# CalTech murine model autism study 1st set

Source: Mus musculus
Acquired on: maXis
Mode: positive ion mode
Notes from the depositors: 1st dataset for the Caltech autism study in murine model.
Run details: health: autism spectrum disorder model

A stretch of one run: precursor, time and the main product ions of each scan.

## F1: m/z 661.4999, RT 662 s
HIGH: 522.487 524.500
MID: 523.490 525.508 661.502
LOW: 117.092 153.129 179.092 203.181 217.128 226.179 239.203 252.270 266.280 270.275 280.304 284.290 297.242 299.261 308.305 309.285 312.289 313.293 326.308 363.254 439.217 442.833 488.489 504.481 506.491 607.528 631.460 641.533 658.469 659.476 659.538

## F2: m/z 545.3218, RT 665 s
HIGH: 137.059 417.373 545.324
MID: 113.057 116.070 165.090
LOW: 81.068 132.102 137.108 139.076 160.080 174.063 178.125 193.125 197.128 199.082 201.925 206.123 230.217 259.272 263.167 348.279 364.297 406.264 417.243 418.382 429.371 446.367 465.279 473.761 476.520 504.465 528.338 542.322 542.424 543.121

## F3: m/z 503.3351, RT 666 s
HIGH: 177.054
LOW: 86.095 117.035 117.054 137.060 145.028 161.098 165.098 175.067 178.036 178.060 193.118 258.104 268.171 271.138 321.129 325.179 336.299 362.309 370.230 372.714 416.346 428.363 444.318 444.346 445.240 460.456 477.213 501.239 501.356 501.438

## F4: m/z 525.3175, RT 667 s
HIGH: 525.323
LOW: 79.050 139.041 148.116 158.111 165.088 166.088 177.059 183.113 184.073 206.148 211.151 222.158 229.047 235.128 241.955 256.219 283.262 285.078 285.234 294.157 297.176 308.300 314.277 405.365 440.219 445.224 461.248 479.284 482.250 497.823 509.455 522.355 522.414 523.288 523.579

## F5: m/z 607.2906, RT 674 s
HIGH: 607.291
MID: 547.273
LOW: 87.040 177.128 182.125 184.073 191.141 213.143 220.062 277.216 389.180 393.194 402.183 403.186 431.196 432.190 432.232 445.205 446.207 447.215 459.216 460.224 461.231 462.231 474.262 488.244 491.236 505.226 506.222 519.239 520.261 548.268 579.297 604.412 604.448 605.451

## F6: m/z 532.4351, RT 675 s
HIGH: 116.069 532.435
MID: 137.058 417.373
LOW: 97.059 97.098 101.099 107.086 117.059 117.075 134.070 135.116 138.061 149.139 179.147 187.078 191.143 193.117 197.080 200.141 209.133 220.748 231.100 375.748 387.255 402.320 418.372 419.247 492.255 512.024 515.462 529.311 529.380 529.437 530.347 530.380

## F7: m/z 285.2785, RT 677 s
HIGH: 285.279
LOW: 85.100 89.058 115.073 149.131 153.105 153.128 154.062 169.194 187.154 199.179 202.184 202.857 211.130 215.889 216.204 220.217 228.881 242.108 243.886 247.247 252.007 261.887 283.279

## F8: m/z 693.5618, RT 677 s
HIGH: 693.562
MID: 283.257 355.261 356.263 510.487 528.497 690.496 691.523
LOW: 120.082 133.099 135.116 159.117 161.131 173.135 181.104 239.972 240.243 265.254 284.262 286.276 325.881 337.242 337.267 373.272 374.274 384.371 409.261 492.453 493.483 511.496 529.497 551.508 656.534 674.530 690.611 691.458

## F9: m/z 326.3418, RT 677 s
HIGH: 285.279 326.343
MID: 267.268 268.271 303.290
LOW: 87.043 95.086 100.122 103.072 123.090 124.118 125.133 135.119 145.049 165.159 177.121 178.815 215.195 244.109 245.211 249.266 261.896 263.890 266.140 271.152 279.896 281.189 281.898 286.268 309.207 311.173 324.322

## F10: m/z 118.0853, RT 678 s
HIGH: 118.085
LOW: 76.930 94.943 98.952

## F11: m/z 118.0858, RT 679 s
HIGH: 118.086
LOW: 76.930

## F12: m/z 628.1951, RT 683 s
HIGH: 355.070 371.098
MID: 223.063 225.044 226.042 281.049 285.007 297.082 299.062 300.065 356.069 359.030 372.099 373.095 626.416
LOW: 111.037 161.137 167.061 175.145 207.031 224.071 267.000 283.032 286.011 287.006 298.080 303.016 357.068 361.027 415.032 429.090 445.122 446.115 447.117 625.449 625.594

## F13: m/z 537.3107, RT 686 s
HIGH: 537.312
LOW: 119.083 123.079 138.056 141.092 142.026 145.030 174.089 251.122 257.172 264.265 265.253 277.168 281.291 282.280 284.244 308.113 322.307 334.271 361.334 364.199 366.374 384.042 397.389 402.307 417.365 426.283 444.015 446.414 452.277 493.375 522.480 528.855 534.295 534.375 535.276

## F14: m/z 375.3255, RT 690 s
HIGH: 123.043 375.325
LOW: 83.086 85.064 85.096 97.101 121.955 124.048 137.046 165.089 167.034 211.067 221.143 224.076 248.031 249.183 260.013 264.931 277.216 283.704 284.872 285.347 285.775 314.168 315.270 325.001 332.044 334.286 359.331 360.242

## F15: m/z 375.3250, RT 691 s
HIGH: 123.044 375.326
LOW: 83.088 85.101 105.069 111.043 124.045 125.052 127.039 137.058 155.007 165.093 179.095 195.064 199.932 217.041 245.027 245.983 249.066 249.194 253.000 263.102 263.203 265.209 275.143 293.205 298.985 317.189 319.266 350.163 355.230 355.267 357.321 364.217 372.108 373.307

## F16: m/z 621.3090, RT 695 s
HIGH: 619.491 621.307
LOW: 87.045 95.085 105.071 123.120 151.078 203.129 288.989 313.288 321.245 374.964 389.348 416.361 417.656 419.229 434.411 445.197 447.213 460.219 461.233 493.249 498.740 505.235 506.221 533.243 561.285 562.291 576.434 590.460 593.277 604.479 605.480 618.453 619.362 619.401

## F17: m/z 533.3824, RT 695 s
HIGH: 177.054
LOW: 83.061 117.032 118.039 145.025 146.033 149.061 151.080 163.030 175.113 177.095 178.021 178.058 179.047 195.062 203.174 208.094 222.125 227.107 264.280 265.247 281.291 283.284 305.239 341.202 369.319 384.195 389.171 399.319 401.236 488.289 488.415 513.321 531.346 531.407 533.379

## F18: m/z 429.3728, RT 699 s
HIGH: 429.367
MID: 81.071 165.089 187.150 411.364 427.246 427.302 427.355
LOW: 97.085 119.086 121.099 123.114 130.999 131.078 140.079 167.001 171.117 173.093 177.132 191.144 197.135 198.991 202.118 204.007 213.007 214.975 216.190 221.152 230.005 247.012 248.178 249.077 286.195 292.094 303.162 408.684

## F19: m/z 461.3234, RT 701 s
HIGH: 461.324
MID: 417.331
LOW: 97.105 109.097 123.047 127.077 145.102 148.989 152.070 155.071 158.109 159.114 159.839 164.993 168.098 179.107 188.112 189.164 194.086 196.096 204.896 275.102 277.207 278.126 350.271 375.324 416.267 418.327 427.354 428.364 429.380 432.343 441.361 459.197 459.219 459.359

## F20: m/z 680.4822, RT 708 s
HIGH: 495.264 551.325 607.393 663.456 664.459
MID: 327.079 383.139 439.203 496.270 536.497 552.333 608.395
LOW: 121.103 137.106 184.072 193.146 251.042 262.255 287.689 307.108 363.174 364.336 384.145 440.206 496.207 537.493 538.510 553.343 609.406 663.384 665.458 677.400 677.481 677.510 678.409 678.588

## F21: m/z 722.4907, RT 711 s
HIGH: 663.454 685.435
MID: 184.072 383.141 439.205 495.265 551.328 607.391 608.395 664.458 686.436
LOW: 124.997 185.078 251.048 327.078 328.081 363.172 384.147 440.207 441.208 496.274 497.273 551.271 552.333 553.334 577.512 607.287 609.396 665.462 666.462 687.435 703.526 719.576 720.481 720.581 722.499

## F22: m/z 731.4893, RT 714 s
HIGH: 572.523 686.440 687.440
MID: 184.072 282.280 554.510 573.523 688.443 731.484
LOW: 121.101 173.017 264.269 265.267 270.273 280.263 283.286 299.228 300.195 300.287 313.272 536.497 537.503 545.090 551.327 555.513 556.470 573.473 595.504 663.444 664.476 685.438 686.217 689.462 728.505 728.557 729.511

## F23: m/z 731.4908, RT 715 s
HIGH: 687.445
MID: 184.073 686.443 688.440 731.491
LOW: 109.101 121.102 139.077 153.173 171.091 264.263 282.243 282.284 296.295 300.288 313.275 314.266 323.922 327.076 343.248 413.189 439.202 495.258 511.351 536.505 554.520 572.533 573.541 574.528 607.380 620.498 663.454 685.442 689.464 728.502 729.535

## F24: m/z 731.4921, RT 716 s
HIGH: 686.438 687.441
MID: 184.071 688.445 731.492
LOW: 125.000 185.130 205.154 219.216 231.137 277.265 282.281 285.250 313.271 365.244 413.288 439.195 460.309 467.810 495.259 536.870 551.326 554.507 572.521 573.528 595.477 607.396 609.393 651.011 663.462 685.428 689.463 727.652 728.517 729.468 729.512

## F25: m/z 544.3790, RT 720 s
HIGH: 216.138
MID: 201.115 544.381
LOW: 120.093 147.072 161.098 172.075 173.081 176.105 176.141 181.156 186.086 187.101 188.107 191.174 202.120 205.192 217.135 218.136 231.016 234.143 248.111 264.274 282.277 312.298 352.295 353.231 375.289 383.375 466.403 472.263 481.268 485.395 503.364 532.454 541.459

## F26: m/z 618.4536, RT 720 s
HIGH: 618.454
MID: 176.073 590.459 591.462
LOW: 115.005 123.077 151.074 163.075 175.107 177.083 187.144 190.087 205.123 221.863 224.168 250.132 261.215 278.170 279.230 283.247 286.077 293.223 307.269 323.151 332.938 353.221 400.371 576.433 591.564 604.465 605.471 611.386 615.452 615.501 616.420 616.476

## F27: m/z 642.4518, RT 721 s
HIGH: 472.284 624.441 642.452
MID: 347.255 349.166 404.222 609.412 625.446
LOW: 202.125 216.141 292.140 308.124 320.166 321.242 325.276 335.148 336.159 348.156 348.254 350.173 351.181 362.174 364.190 365.194 366.207 376.199 390.205 405.220 406.239 473.287 540.354 610.423 626.419 627.438 639.423 640.622

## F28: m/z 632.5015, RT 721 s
HIGH: 632.505
MID: 616.473
LOW: 81.068 104.105 151.079 187.146 202.122 203.126 257.228 267.228 284.255 307.151 307.260 310.140 322.147 323.144 335.118 337.160 338.171 339.179 348.256 349.178 350.176 353.197 366.206 367.217 495.443 505.449 587.430 588.421 588.464 615.476 615.510 617.475 618.485 629.468

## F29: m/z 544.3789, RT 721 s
HIGH: 216.138
MID: 173.082 201.114 217.136
LOW: 79.053 99.037 105.064 111.117 120.080 121.952 137.133 152.085 157.125 172.073 172.804 179.179 181.089 187.089 189.108 207.012 217.198 255.148 257.265 337.307 343.277 382.234 400.287 417.346 427.307 461.387 515.202 525.261 541.349 541.438 541.538 542.426

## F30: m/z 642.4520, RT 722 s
HIGH: 624.440 642.453
MID: 321.238 325.272 347.255 349.168 404.223 472.283 625.445
LOW: 135.111 217.142 261.220 279.230 308.267 326.268 334.151 335.157 336.156 348.256 350.173 351.182 364.194 366.207 376.188 390.206 405.230 406.234 473.288 540.345 541.352 608.405 609.423 610.416 626.426 640.411 640.914

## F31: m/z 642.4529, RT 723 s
HIGH: 321.240 325.276 347.253
MID: 202.123 216.137 279.232 348.261 349.167 472.284 473.286 624.436 625.447 639.467 640.414 640.908 642.457
LOW: 109.098 117.089 203.131 217.145 219.171 261.227 307.261 322.240 326.274 362.182 365.185 404.224 565.398 601.489 622.617 623.630 626.415 626.449 627.435 640.631

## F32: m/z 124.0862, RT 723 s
HIGH: 124.087
MID: 123.966 124.039

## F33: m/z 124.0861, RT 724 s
HIGH: 124.085
LOW: 116.974

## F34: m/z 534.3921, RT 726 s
HIGH: 534.392
MID: 294.111 308.129
LOW: 157.100 173.084 188.105 192.934 231.154 258.122 266.116 277.110 278.106 280.096 293.100 295.119 309.131 336.167 350.169 362.200 364.192 378.207 392.218 406.250 407.242 420.264 421.256 434.275 448.288 449.295 463.300 476.320 490.335 504.339 518.361 519.359 532.405

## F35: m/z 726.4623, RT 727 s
HIGH: 685.435
MID: 664.456 686.439
LOW: 184.071 251.044 327.078 383.141 384.143 439.206 440.209 441.203 495.265 496.268 497.281 551.329 552.331 553.334 607.391 608.395 609.391 663.453 665.463 666.457 687.439 703.440 723.572

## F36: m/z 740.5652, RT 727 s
HIGH: 738.551 740.566
LOW: 95.049 138.138 149.130 195.000 228.025 261.136 265.106 269.134 286.125 306.281 307.281 308.295 313.273 314.285 390.312 409.265 470.364 481.294 495.254 508.411 528.343 551.455 578.509 579.530 597.470 601.506 603.536 678.417 682.488 685.434 706.752 720.691 738.424 738.476

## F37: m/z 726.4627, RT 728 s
HIGH: 685.436
MID: 439.203 495.267 496.268 663.456 664.453 686.441
LOW: 87.043 146.092 184.073 251.045 252.051 264.265 294.286 327.082 328.082 383.097 383.142 384.144 440.203 485.845 497.274 523.322 551.327 552.330 553.333 583.482 584.468 607.390 608.394 609.396 665.463 666.464 687.440 723.531 724.549

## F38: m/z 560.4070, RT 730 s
HIGH: 560.409
MID: 294.111
LOW: 87.048 211.100 214.058 278.117 280.105 292.111 292.133 293.111 295.069 295.115 296.120 308.126 309.146 322.149 350.173 364.192 378.207 379.219 392.230 406.238 420.255 434.263 446.260 448.275 448.304 460.288 488.322 502.336 503.328 516.347 519.365 544.384 545.390 558.519

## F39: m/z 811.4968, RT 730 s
HIGH: 177.054
MID: 178.055 535.275 550.518 552.534 793.492
LOW: 98.099 105.073 119.080 145.029 148.077 153.136 184.071 195.146 197.076 247.058 251.089 254.281 308.301 309.124 326.308 356.912 441.297 479.331 511.843 530.095 534.514 536.274 551.526 553.542 617.436 618.391 719.257 807.842 808.523 808.577

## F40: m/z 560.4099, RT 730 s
HIGH: 560.409
MID: 294.111 308.127
LOW: 121.108 164.155 186.100 224.107 278.115 280.099 280.131 293.106 295.116 320.223 322.139 336.169 337.163 350.174 364.187 365.194 378.207 392.216 393.220 406.234 420.256 434.272 448.285 460.291 502.325 503.330 516.340 516.374 517.358 530.353 544.370 545.378 546.382
